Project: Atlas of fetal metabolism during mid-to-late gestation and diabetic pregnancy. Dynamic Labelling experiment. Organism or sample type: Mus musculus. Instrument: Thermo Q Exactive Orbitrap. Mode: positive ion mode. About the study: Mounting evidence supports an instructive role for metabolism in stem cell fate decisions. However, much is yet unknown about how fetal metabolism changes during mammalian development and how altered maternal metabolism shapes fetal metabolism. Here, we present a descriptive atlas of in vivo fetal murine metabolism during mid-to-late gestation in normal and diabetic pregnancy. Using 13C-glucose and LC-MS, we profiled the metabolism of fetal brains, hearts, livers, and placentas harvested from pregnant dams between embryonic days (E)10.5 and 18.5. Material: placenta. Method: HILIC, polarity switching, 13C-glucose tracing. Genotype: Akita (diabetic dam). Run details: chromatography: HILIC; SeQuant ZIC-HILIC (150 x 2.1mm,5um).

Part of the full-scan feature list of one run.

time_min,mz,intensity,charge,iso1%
7.57,244.0101,4.6e4,-,-
7.57,395.1595,4.4e4,-,-
7.57,100.0217,4.0e4,-,-
7.57,146.9815,2.9e4,-,-
7.57,200.9113,2.3e4,-,-
7.57,148.0225,2.2e4,-,-
7.57,300.0052,2.0e4,-,-
7.57,184.9371,1.3e4,-,-
7.57,425.1065,1.2e4,-,-
7.57,417.1409,1.1e4,-,-
7.57,282.0267,1.0e4,-,-
7.57,365.9475,9.4e3,-,-
7.57,389.1194,9.3e3,-,-
7.57,113.1184,6.4e3,-,-
7.57,163.0748,5.9e3,-,-
7.57,156.1014,5.8e3,-,-
7.57,84.0811,4.9e3,-,-
7.57,169.1217,4.9e3,-,-
7.63,178.0081,5.1e4,-,-
7.63,374.0944,3.8e4,-,-
7.63,184.0863,3.0e4,-,-
7.63,215.9640,2.5e4,-,-
7.63,133.0605,2.4e4,-,-
7.63,203.0474,2.2e4,-,-
7.63,335.0623,1.9e4,-,-
7.63,271.9296,1.5e4,-,-
7.63,377.0475,1.4e4,-,-
7.63,157.0603,1.3e4,-,-
7.63,272.1707,1.2e4,-,-
7.63,228.0058,8.1e3,-,-
7.63,169.0855,7.0e3,-,-
7.63,81.0702,5.9e3,-,-
7.63,137.1321,5.6e3,-,-
7.68,173.0205,5.5e4,-,-
7.68,101.0598,3.9e4,-,-
7.68,205.0813,2.8e4,-,-
7.68,228.0362,2.6e4,-,-
7.68,238.0912,2.0e4,-,-
7.68,358.1207,1.8e4,-,-
7.68,161.1280,1.6e4,-,-
